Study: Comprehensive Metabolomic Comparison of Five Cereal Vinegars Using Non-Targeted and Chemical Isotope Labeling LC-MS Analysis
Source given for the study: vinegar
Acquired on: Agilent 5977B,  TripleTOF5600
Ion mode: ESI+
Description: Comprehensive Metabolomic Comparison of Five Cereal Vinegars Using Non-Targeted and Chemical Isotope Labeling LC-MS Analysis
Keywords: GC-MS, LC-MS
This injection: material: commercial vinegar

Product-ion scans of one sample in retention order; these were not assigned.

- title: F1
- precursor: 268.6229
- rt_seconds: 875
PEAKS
(56.9665) 2467
(65.0433) 1622
(71.9561) 3197
(81.9617) 1821
(81.9949) 3186
(83.9799) 2303
(84.0440) 2535
(86.0988) 6974
(93.9938) 2436
(98.9756) 1999
(109.9944) 2637
(110.0906) 2110
(112.0082) 5587
(121.9950) 7217
(123.0829) 4462
(125.0210) 1686
(139.9978) 1784
(140.0379) 1785
(152.0320) 1859
(153.0419) 4354
(153.1401) 3732
(154.0494) 8114
(154.1433) 8423
(156.0781) 4397
(164.0389) 5150
(169.0682) 3269
(180.0700) 3373
(180.0861) 2025
(196.1196) 4926
(224.1100) 3386
(225.0928) 3017
(235.0638) 2312
(238.0905) 4656
(241.0874) 2341
(253.1045) 9999
(263.0755) 4076

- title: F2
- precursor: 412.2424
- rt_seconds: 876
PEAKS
(70.0661) 4753
(84.0482) 1131
(86.0951) 572
(116.0721) 5377
(138.0588) 362
(141.0665) 366
(163.0561) 788
(164.1057) 593
(182.0897) 1249
(185.0765) 210
(188.0704) 1163
(188.1261) 9999
(197.1248) 2489
(197.1358) 866
(210.1347) 447
(218.1358) 683
(219.1051) 456
(247.1144) 485
(264.1105) 1003
(265.1052) 1005
(265.1224) 2009
(267.1692) 756
(302.1349) 804
(366.1331) 885
(366.1818) 885
(394.2219) 1531
(394.2583) 1225

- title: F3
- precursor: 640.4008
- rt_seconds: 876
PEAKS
(70.0679) 1034
(147.0865) 500
(155.0422) 513
(183.1481) 2359
(186.0766) 562
(201.1156) 292
(203.1351) 147
(211.1373) 748
(211.1533) 225
(228.1365) 233
(285.1371) 348
(298.1825) 889
(299.1605) 1604
(367.1978) 592
(396.2223) 410
(412.2401) 627
(412.2645) 418
(464.1799) 222
(473.1560) 1344
(509.2988) 698
(596.2144) 503
(622.1472) 771
(622.2511) 514
(640.4059) 9999

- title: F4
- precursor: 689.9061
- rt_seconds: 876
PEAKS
(57.0386) 1738
(73.0679) 1968
(147.1057) 9999
(203.1260) 2625
(278.1327) 768
(335.1632) 6743
(384.1575) 3610
(391.2022) 3641
(577.2579) 1106
(635.3572) 1161
(672.2491) 4773
(681.3579) 2402
(681.3984) 7211
(689.9163) 7255

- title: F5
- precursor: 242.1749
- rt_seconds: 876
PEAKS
(55.0441) 228
(56.9694) 463
(67.0524) 126
(68.0491) 380
(69.0542) 892
(70.0622) 2184
(82.0627) 278
(83.0736) 1119
(91.0570) 439
(110.0581) 1207
(113.9622) 655
(154.1579) 1429
(182.1497) 9999
(212.1331) 224

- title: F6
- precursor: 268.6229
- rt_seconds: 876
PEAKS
(56.9671) 1588
(81.9624) 1905
(84.0431) 4435
(86.0967) 3512
(91.0534) 1606
(112.0114) 1335
(121.9983) 1626
(138.0597) 1483
(152.0346) 5187
(153.0192) 4162
(154.0475) 2611
(154.1357) 4178
(162.0665) 2143
(164.0307) 1077
(167.0075) 3263
(167.0759) 2719
(168.0733) 3817
(169.0871) 1641
(170.0478) 2195
(172.0800) 1104
(179.0716) 1126
(181.0952) 1699
(195.0792) 6168
(198.0394) 1184
(199.0338) 5342
(210.0990) 3659
(222.0942) 2508
(223.1038) 1886
(224.1093) 5981
(225.1045) 1894
(235.0717) 9999
(241.0864) 3266
(253.0973) 5021
(253.1100) 7361
(254.1117) 1341
(263.0795) 2730

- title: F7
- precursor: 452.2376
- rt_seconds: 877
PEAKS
(72.0819) 103
(84.0483) 334
(96.0467) 859
(102.0529) 306
(120.0813) 66
(121.9957) 201
(124.0431) 68
(137.0592) 142
(155.0486) 415
(163.0823) 77
(180.1061) 163
(188.0992) 83
(198.1142) 384
(205.0899) 174
(226.1160) 137
(230.1153) 368
(291.1307) 207
(293.1473) 3466
(309.1567) 107
(321.1467) 652
(339.1423) 558
(380.1352) 473
(381.1843) 118
(381.2132) 947
(399.1591) 121
(406.1851) 122
(435.1478) 506
(452.2382) 9999

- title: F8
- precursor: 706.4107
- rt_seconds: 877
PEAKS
(86.0971) 378
(185.1351) 341
(185.1653) 682
(213.1559) 91
(213.1683) 91
(216.0835) 276
(216.1046) 138
(244.1463) 489
(287.1664) 531
(301.1998) 543
(311.1798) 552
(315.1613) 1001
(329.1750) 284
(329.1909) 114
(400.2537) 1065
(410.2424) 1015
(424.1737) 129
(428.2337) 1814
(428.2516) 908
(428.2761) 130
(490.2297) 277
(496.3119) 419
(513.3135) 426
(513.3396) 355
(523.3155) 573
(541.3239) 1457
(541.3568) 146
(543.2399) 438
(591.2540) 457
(662.3786) 484
(688.2659) 1315
(688.2974) 821
(688.3937) 329
(689.3197) 658
(706.4059) 9999

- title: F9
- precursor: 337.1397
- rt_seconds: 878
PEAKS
(67.0576) 1787
(110.9764) 657
(121.0638) 1029
(133.0745) 1079
(151.0339) 1916
(151.0456) 767
(163.0345) 796
(181.0752) 3776
(187.0921) 1279
(201.0966) 442
(205.0787) 1339
(206.0742) 4477
(216.1031) 917
(227.1343) 1880
(244.0966) 1461
(247.1028) 1471
(247.1222) 1471
(247.1407) 1471
(247.1490) 2942
(247.1555) 980
(249.1363) 492
(272.1215) 514
(273.1232) 9999
(291.1643) 1064
(295.1210) 536
(309.1355) 2741
(309.1535) 4387
(319.1630) 9472
(320.0752) 1673
(320.1863) 1673

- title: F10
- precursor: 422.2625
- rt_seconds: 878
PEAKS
(69.0723) 3003
(70.0679) 1601
(81.0714) 1148
(86.0961) 5718
(96.0442) 3332
(116.0675) 916
(157.0918) 533
(160.0739) 1614
(168.1346) 1653
(168.1465) 1102
(176.0636) 1692
(182.1573) 2294
(212.0262) 619
(225.1588) 7017
(249.1140) 671
(263.1591) 2068
(263.1802) 9999
(272.1296) 2805
(277.1427) 708
(277.1956) 2830
(279.1292) 710
(283.0403) 715
(291.1266) 1087
(305.1448) 2227
(309.1218) 2242
(309.1839) 7100
(309.2124) 2989
(333.1265) 1551
(376.1585) 3298
(404.2191) 2563

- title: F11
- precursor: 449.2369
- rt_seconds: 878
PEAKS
(69.0712) 183
(86.0979) 1023
(120.0834) 483
(166.0831) 568
(171.0722) 577
(197.0545) 103
(206.1259) 422
(221.1298) 219
(247.0996) 520
(256.1685) 353
(265.1171) 479
(265.1316) 359
(273.0861) 121
(284.1555) 372
(306.2194) 257
(318.1416) 787
(326.1125) 133
(336.1308) 202
(336.1513) 3093
(408.1456) 297
(413.1833) 448
(449.2433) 9999

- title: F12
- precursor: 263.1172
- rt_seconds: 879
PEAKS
(51.0257) 185
(53.0422) 1171
(81.0354) 9999
(128.0623) 201
(132.0537) 167
(152.0667) 120
(187.0303) 133
(187.0873) 177
(202.0664) 276
(203.0567) 138
(217.0777) 143
(245.1185) 152

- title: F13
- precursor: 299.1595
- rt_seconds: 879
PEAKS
(68.0481) 610
(70.0668) 2939
(81.0742) 333
(84.0826) 2033
(86.1002) 514
(105.0691) 1136
(105.0751) 1136
(112.0752) 6259
(115.0502) 3171
(121.0629) 1627
(124.0438) 823
(124.0721) 2059
(129.0684) 1680
(130.0640) 7377
(140.0719) 9999
(140.1377) 1312
(140.1452) 1312
(142.0865) 881
(156.0746) 1385
(168.0568) 1916
(168.0801) 1916
(192.9995) 2054
(198.0791) 2081
(199.0838) 9125
(207.0200) 1595
(235.1499) 1133
(248.9837) 1166
(250.9832) 5561
(253.0924) 4704
(253.1650) 2942
(265.0340) 2407
(267.0170) 4228
(281.0802) 620
(283.0530) 3730

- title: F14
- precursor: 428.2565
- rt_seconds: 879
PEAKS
(68.0510) 509
(70.0690) 1550
(84.0465) 2829
(86.0963) 8565
(87.1026) 6337
(110.0580) 1295
(120.0851) 2706
(132.1020) 8156
(133.1062) 4273
(149.0683) 3015
(170.0845) 1609
(198.0711) 3476
(198.0920) 869
(198.1246) 3476
(198.1347) 2607
(203.1361) 3519
(204.1424) 9260
(233.0899) 1885
(234.0983) 2833
(243.1186) 2888
(285.1252) 4168
(296.1629) 6374
(308.0794) 4332
(325.1895) 4453
(339.1410) 3411
(359.1512) 3510
(382.1755) 6033
(382.1838) 3619
(382.2610) 3622
(410.2273) 9999

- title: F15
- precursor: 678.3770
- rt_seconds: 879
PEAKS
(83.0467) 350
(86.0946) 1780
(116.0667) 1241
(187.1066) 2101
(187.1367) 4462
(235.1391) 2354
(269.1162) 2519
(271.1655) 632
(299.1654) 4649
(309.1336) 2025
(382.1948) 751
(382.2127) 5253
(392.2099) 3041
(400.2206) 9212
(406.2222) 2321
(408.1980) 775
(408.2124) 3491
(481.1528) 842
(485.3130) 845
(495.2892) 1708
(495.3049) 854
(513.3071) 9999
(547.2274) 898
(563.2941) 1822

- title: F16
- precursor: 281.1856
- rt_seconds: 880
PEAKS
(55.0571) 173
(67.0564) 101
(69.0728) 216
(70.0672) 1670
(71.0522) 126
(72.0834) 417
(81.0786) 155
(82.0670) 256
(86.1004) 251
(97.0627) 169
(97.0684) 289
(98.0594) 122
(100.0771) 831
(114.0873) 197
(128.1472) 111
(138.1251) 446
(150.0226) 180
(150.0619) 120
(151.0328) 486
(153.0962) 213
(154.1204) 139
(156.1384) 9999
(166.1212) 590
(194.1122) 205
(203.0737) 262
(248.9855) 233
(253.2004) 234
(263.1681) 119
(265.0206) 160
(281.1842) 3764

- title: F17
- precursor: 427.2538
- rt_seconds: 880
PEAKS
(69.0758) 201
(84.0466) 2776
(86.0983) 7470
(132.1048) 5810
(157.1335) 3493
(185.1350) 659
(195.0912) 3047
(197.1266) 9662
(203.1396) 9999
(225.1245) 727
(251.0769) 1535
(268.1204) 1190
(268.1632) 793
(280.1440) 1217
(296.1614) 4170
(300.1218) 420
(313.1421) 1286
(363.2132) 2309
(391.2685) 959
(409.2085) 490
(409.2314) 2451

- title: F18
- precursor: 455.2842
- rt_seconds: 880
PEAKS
(70.0668) 1193
(70.0764) 511
(86.0962) 7338
(91.0522) 777
(116.0689) 1097
(118.0815) 442
(183.1472) 2754
(183.1581) 551
(197.1241) 572
(197.1317) 1715
(198.1277) 859
(199.1262) 862
(199.1843) 3139
(211.1393) 887
(211.1506) 444
(227.1712) 5063
(227.1881) 1534
(229.1548) 9999
(231.1697) 2632
(253.1642) 972
(271.0656) 335
(279.1221) 340
(319.1235) 1455
(338.1942) 2807
(338.2130) 1123
(340.2542) 375
(342.2185) 753
(342.2394) 1506
(373.1893) 787
(391.1610) 402
(409.2271) 823
(419.1574) 1250
(437.1800) 426
(437.1977) 426
(437.2376) 2127
(437.2936) 1703

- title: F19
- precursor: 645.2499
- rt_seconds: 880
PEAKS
(146.0749) 236
(167.0696) 567
(173.0632) 256
(181.0478) 918
(187.0730) 333
(189.0871) 603
(191.0755) 202
(205.0888) 349
(217.0831) 1361
(225.0794) 292
(231.1075) 296
(235.0893) 299
(247.0952) 690
(251.1093) 232
(279.1127) 244
(315.0903) 346
(330.1086) 974
(368.1212) 701
(369.1208) 374
(369.1612) 749
(371.1488) 282
(371.1676) 282
(383.1487) 3515
(400.2158) 390
(401.1677) 878
(429.1717) 404
(441.1516) 5097
(441.1742) 1531
(443.1743) 205
(471.6685) 317
(473.1859) 9999
(477.2370) 213
(609.1721) 241
(627.2456) 1160
(627.2691) 366
(645.2524) 248

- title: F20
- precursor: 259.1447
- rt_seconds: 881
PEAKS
(53.0386) 427
(70.0717) 295
(72.0830) 498
(77.0427) 515
(81.0328) 422
(91.0553) 1399
(118.0677) 637
(121.0742) 323
(128.0602) 1328
(129.0475) 533
(132.0475) 404
(135.0891) 2990
(139.0568) 415
(157.0705) 882
(159.0928) 444
(160.1372) 297
(161.1039) 447
(172.0951) 2462
(184.0775) 478
(185.1167) 479
(187.1075) 481
(187.1275) 1994
(188.0759) 483
(199.1102) 496
(200.0705) 9901
(200.0952) 498
(201.1036) 333
(213.0930) 342
(215.1193) 688
(227.1236) 2298
(242.1150) 2086
(242.1250) 730
(243.0910) 732
(244.1086) 1466
(244.1273) 2461
(259.1432) 9999

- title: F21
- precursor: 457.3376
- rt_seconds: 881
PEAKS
(55.0555) 1761
(69.0686) 888
(70.0333) 397
(72.0826) 3015
(86.0974) 9540
(132.1010) 818
(164.1034) 1216
(185.1688) 9999
(188.1310) 3908
(195.0838) 1327
(199.1822) 5361
(213.0858) 4157
(213.1595) 9682
(223.1500) 355
(227.1702) 3935
(227.1895) 2683
(229.1625) 1078
(230.1559) 720
(231.1698) 3249
(245.1817) 8896
(245.2042) 929
(280.1746) 397
(312.1988) 1258
(326.2412) 5576
(367.0775) 1820
(439.1799) 1493
(439.2281) 3484
(457.3399) 3047

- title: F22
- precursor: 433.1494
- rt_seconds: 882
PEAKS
(72.0842) 852
(86.0956) 1241
(149.0226) 1837
(167.0542) 649
(167.0655) 1297
(175.0712) 885
(181.0748) 900
(189.0553) 1839
(191.0690) 925
(209.0567) 1451
(220.0751) 992
(221.0896) 995
(231.0632) 1526
(231.0955) 1526
(239.1157) 2069
(243.0702) 2086
(250.0646) 1058
(266.0681) 1637
(277.1002) 1671
(281.0818) 841
(295.1014) 575
(298.0775) 2311
(312.0911) 3545
(315.1191) 4157
(327.1154) 4235
(337.1049) 1229
(365.0994) 3835
(383.1000) 655
(385.1214) 2954
(387.1380) 658
(387.2018) 659
(397.1191) 9999
(397.1350) 3000
(415.1478) 5454
(415.1909) 682
(433.1466) 2088

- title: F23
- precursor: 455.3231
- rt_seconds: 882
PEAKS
(70.0669) 1914
(86.0977) 4912
(138.0627) 283
(181.0664) 1943
(182.1170) 1623
(182.1488) 487
(195.0811) 672
(199.1774) 9169
(216.1091) 707
(227.1612) 725
(227.1772) 5585
(228.1847) 5268
(229.1339) 1092
(229.1575) 9999
(229.1873) 4736
(233.0842) 367
(244.0996) 1880
(294.1179) 1238
(340.2487) 1332
(359.1161) 3647
(437.2034) 4528
(437.2359) 3020
(455.3243) 2568

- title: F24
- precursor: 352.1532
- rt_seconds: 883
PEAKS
(84.9608) 2309
(137.0111) 251
(140.0007) 254
(140.0691) 254
(150.0234) 394
(150.9824) 527
(166.0818) 104
(179.0469) 287
(193.0239) 224
(198.0416) 264
(202.0934) 305
(208.0542) 232
(224.0881) 161
(224.0976) 241
(229.0781) 325
(237.0510) 330
(263.1052) 174
(265.1213) 9008
(265.1502) 175
(282.1613) 450
(283.1343) 3149
(306.1404) 704
(310.1462) 189
(311.1281) 9999
(329.1325) 1557
(334.1383) 294

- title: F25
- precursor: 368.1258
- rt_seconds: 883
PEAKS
(86.0971) 542
(99.9473) 425
(115.9388) 343
(125.9608) 447
(134.0914) 554
(139.9791) 503
(140.0140) 657
(142.0318) 443
(154.1245) 461
(154.9885) 430
(167.1140) 343
(168.0051) 447
(168.9691) 894
(182.9772) 539
(193.1328) 812
(198.0125) 598
(209.0559) 307
(209.1671) 538
(221.1351) 474
(225.0308) 996
(227.0470) 1997
(235.0546) 611
(236.0709) 327
(237.0103) 327
(253.0571) 591
(255.1158) 890
(265.0764) 865
(279.0720) 444
(281.0921) 1551
(283.1092) 9999
(299.1118) 1056
(301.1245) 369
(322.1053) 381
(327.1010) 8969
(332.2140) 774
(345.1184) 592

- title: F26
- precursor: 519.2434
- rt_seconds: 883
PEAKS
(84.0465) 3212
(86.0959) 9999
(120.0797) 5439
(120.0910) 1920
(144.0996) 3506
(147.0616) 2124
(151.0745) 2154
(166.0817) 4515
(182.1134) 3940
(195.0695) 1631
(210.1081) 1693
(241.0731) 3626
(248.9992) 3685
(264.0916) 2847
(265.1189) 1901
(279.1646) 6832
(279.1827) 1952
(281.0340) 4405
(281.0475) 3918
(293.0778) 3999
(294.1194) 2004
(303.1193) 6104
(305.1798) 4590
(326.1725) 1055
(326.1852) 2110
(326.9713) 3170
(354.1393) 2198
(354.1619) 5496
(387.1604) 1149
(406.1737) 1177
(415.0416) 3570
(473.1454) 8895
(501.1814) 3923

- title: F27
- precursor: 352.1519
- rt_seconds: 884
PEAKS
(69.0719) 105
(71.9562) 215
(84.9613) 2522
(86.0988) 206
(122.9785) 281
(133.0567) 219
(136.0705) 222
(150.9681) 156
(150.9816) 856
(151.9859) 156
(166.0578) 408
(180.0352) 255
(183.9791) 344
(189.0577) 174
(208.0493) 640
(245.0712) 198
(265.1234) 8720
(283.1292) 2223
(283.1435) 586
(299.1010) 110
(311.1280) 9999
(329.1379) 1263
(334.1837) 463

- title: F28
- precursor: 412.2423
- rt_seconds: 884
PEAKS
(70.0674) 5327
(73.0662) 725
(84.0450) 354
(84.9595) 853
(86.0987) 930
(101.0578) 465
(116.0705) 7670
(124.0605) 1374
(140.0739) 731
(148.0742) 375
(152.1112) 381
(176.0712) 205
(188.1251) 9999
(197.1247) 2165
(206.0866) 665
(226.0839) 696
(235.0733) 710
(239.1337) 954
(265.1077) 1256
(265.1192) 1256
(267.1175) 1261
(283.1284) 260
(294.1281) 793
(295.2328) 795
(311.1162) 816
(311.1312) 2313
(366.1348) 2066
(394.2152) 1532
(394.2390) 3828

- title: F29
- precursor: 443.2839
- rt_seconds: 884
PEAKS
(55.0598) 375
(70.0665) 2010
(70.0720) 423
(72.0834) 2361
(86.0975) 2932
(137.0567) 888
(144.1043) 9999
(149.0572) 309
(156.1029) 316
(173.1323) 333
(176.1208) 671
(177.0535) 1514
(183.1089) 4448
(189.1227) 1043
(191.0704) 1048
(211.0499) 5873
(213.1066) 1107
(227.1784) 3811
(239.0398) 782
(243.1573) 3547
(247.0847) 1192
(260.1039) 1631
(282.0904) 1698
(282.1722) 1274
(282.1822) 425
(283.1153) 851
(284.1135) 1704
(296.0906) 870
(310.0769) 3340
(325.1502) 3647
(379.1641) 1477
(381.1776) 493
(397.2050) 504

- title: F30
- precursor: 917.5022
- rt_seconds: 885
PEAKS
(237.1174) 172
(329.1801) 133
(381.2353) 90
(395.1502) 138
(399.2618) 92
(400.2289) 93
(405.2034) 227
(405.2207) 115
(478.2644) 169
(495.2947) 146
(496.2863) 213
(513.2996) 262
(519.2540) 114
(529.2288) 89
(620.3097) 96
(639.3212) 156
(639.3693) 117
(664.3586) 159
(664.3877) 129
(673.2277) 300
(691.1851) 254
(691.2778) 101
(699.2225) 143
(735.3916) 105
(740.2677) 84
(742.1773) 84
(752.3917) 127
(752.4125) 180
(752.4365) 357
(804.4120) 98
(881.3889) 137
(899.2603) 231
(899.3314) 243
(899.3638) 116
(908.3033) 116
(917.4992) 9999

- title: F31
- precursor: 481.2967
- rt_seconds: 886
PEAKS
(86.0990) 3521
(106.0636) 2443
(120.0830) 2228
(148.0744) 2556
(152.1042) 1672
(196.1281) 1899
(207.1190) 1463
(213.1195) 7373
(213.1539) 1485
(215.1365) 1491
(221.0911) 1512
(223.0764) 1518
(241.1577) 3263
(254.0746) 1620
(267.0390) 2215
(277.1546) 1692
(285.0621) 1717
(287.0623) 1723
(322.1225) 4258
(336.1963) 2487
(338.1515) 1869
(349.1588) 4908
(349.1825) 2532
(349.2669) 2535
(354.1367) 2552
(364.0717) 2587
(364.1969) 1940
(368.1783) 1951
(422.1822) 2089
(446.1949) 5547
(463.1179) 2917
(463.2151) 8243
(463.2510) 3393
(463.2728) 3647
(479.7437) 2969
(481.2907) 9999

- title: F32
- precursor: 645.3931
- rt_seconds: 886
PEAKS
(70.0642) 221
(72.0848) 368
(86.1006) 373
(120.0797) 892
(187.1055) 3493
(219.1485) 5248
(247.1442) 9999
(258.0820) 283
(270.1208) 217
(289.0816) 224
(300.1243) 229
(300.1929) 438
(300.2014) 381
(312.2413) 233
(315.2097) 312
(317.0904) 235
(345.0970) 245
(346.2121) 8168
(360.2459) 251
(367.0979) 253
(383.1582) 534
(401.1402) 264
(401.1732) 1075
(401.2159) 441
(404.1356) 796
(427.0809) 364
(431.2825) 708
(431.2983) 1842
(439.1756) 369
(459.2965) 8378
(466.1766) 589
(502.2166) 395
(591.2128) 321
(627.2343) 441
(627.2636) 551
(628.1741) 331

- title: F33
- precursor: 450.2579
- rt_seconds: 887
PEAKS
(69.0741) 1142
(86.0967) 9999
(120.0844) 3313
(128.1009) 655
(128.1119) 1146
(130.0580) 330
(136.0753) 1097
(144.1023) 5947
(147.0369) 702
(148.0620) 704
(151.1154) 711
(156.1081) 542
(163.0381) 370
(163.0877) 185
(165.0499) 929
(182.0791) 1463
(223.0806) 648
(257.1846) 3015
(261.1346) 2455
(269.1805) 1898
(279.1399) 483
(285.1907) 733
(295.1203) 1490
(295.1409) 1118
(295.1589) 3479
(300.1341) 251
(307.1788) 1775
(333.2103) 792
(337.1238) 797
(337.1479) 797
(353.1905) 272
(360.1259) 1098
(406.2279) 875
(432.1736) 601
(432.1956) 301
(432.2212) 902

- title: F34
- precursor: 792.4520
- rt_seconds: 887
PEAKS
(488.2553) 3178
(774.2307) 9999
(783.9386) 2013
(783.9603) 9393
(792.4528) 9445

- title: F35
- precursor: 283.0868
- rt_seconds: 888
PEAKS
(56.9654) 267
(70.0681) 1777
(71.9551) 1351
(79.0526) 472
(86.0997) 985
(91.0541) 1013
(111.0156) 1119
(115.0523) 1518
(119.0210) 1158
(132.9960) 2448
(133.0295) 1633
(151.0345) 1305
(152.0369) 436
(153.0234) 1313
(155.0807) 881
(191.0004) 1467
(211.0674) 514
(211.0824) 3086
(219.1770) 1572
(221.0858) 9999
(223.0882) 1586
(229.0523) 1071
(237.0676) 1090
(237.0776) 3269
(237.0919) 4633
(239.0951) 547
(247.0533) 1669
(250.9929) 1682
(265.0708) 7778
(265.0850) 2304

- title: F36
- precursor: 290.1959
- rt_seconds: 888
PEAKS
(66.9881) 2942
(67.0609) 1472
(120.0849) 3940
(121.0892) 3957
(144.0758) 4317
(147.0469) 2180
(158.0127) 1130
(161.0966) 1141
(184.1156) 3660
(195.1088) 5023
(201.0764) 3822
(220.1276) 9999
(220.1423) 2668
(244.1030) 4212

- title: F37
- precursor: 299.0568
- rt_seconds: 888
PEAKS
(73.0512) 994
(82.9598) 706
(86.9648) 723
(120.9758) 2132
(128.0665) 878
(140.1362) 1377
(140.1517) 1377
(154.1252) 1444
(167.0726) 5512
(167.0875) 1504
(171.0132) 1014
(173.0586) 1020
(176.9981) 2064
(180.0765) 1561
(182.1124) 1570
(183.0926) 525
(209.0241) 3364
(235.0448) 1783
(250.9662) 3686
(250.9905) 1843
(253.0547) 6166
(263.0364) 9750
(281.0398) 9999
(283.0383) 978
(283.0476) 3589

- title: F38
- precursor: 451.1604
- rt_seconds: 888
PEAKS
(86.0977) 2299
(87.0984) 514
(133.0681) 318
(137.0585) 1177
(139.0437) 433
(144.1012) 1101
(147.0426) 668
(151.0757) 1128
(162.0932) 467
(165.0523) 1651
(178.0520) 245
(179.0627) 614
(179.0746) 4042
(181.0446) 1853
(182.0867) 495
(191.0788) 1015
(192.0975) 254
(193.0444) 510
(207.0923) 792
(225.0712) 9999
(244.0457) 287
(251.0968) 582
(261.1470) 593
(262.1178) 446
(262.1468) 594
(292.1620) 1255
(301.0869) 1274
(319.1479) 656
(331.1447) 334
(337.1283) 674
(338.2144) 1519
(338.2278) 675
(348.1961) 1028
(405.1806) 5174
(407.1640) 370
(433.1393) 764

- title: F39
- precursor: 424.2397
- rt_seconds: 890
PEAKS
(86.0967) 980
(87.1007) 415
(116.0690) 599
(128.0684) 503
(164.1058) 427
(178.0448) 445
(178.0815) 593
(181.0641) 673
(212.0924) 2265
(218.0796) 492
(251.0887) 704
(265.1866) 1086
(272.0715) 733
(281.1938) 559
(293.1412) 190
(293.1690) 381
(309.1139) 1758
(311.1541) 4089
(325.1245) 601
(378.1950) 1080
(406.2163) 672
(406.2505) 1792
(424.2345) 9999

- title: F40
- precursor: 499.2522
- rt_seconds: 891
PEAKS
(55.0564) 927
(72.0844) 2123
(120.0815) 9317
(144.1111) 2001
(159.1080) 2102
(162.0809) 1061
(162.0926) 530
(166.0863) 6445
(169.0991) 1625
(182.1183) 1686
(207.1069) 5995
(207.1174) 3597
(210.1061) 1208
(217.0991) 3991
(222.1089) 1242
(227.0769) 1256
(235.1045) 6386
(265.1584) 3393
(288.1759) 2121
(311.1126) 2204
(316.1643) 9999
(316.1793) 1482
(334.1190) 1523
(334.1820) 7995
(352.1979) 1563
(365.1522) 1592
(379.0930) 3245
(392.1133) 825
(418.1063) 852
(481.1418) 3654
(481.2222) 6854
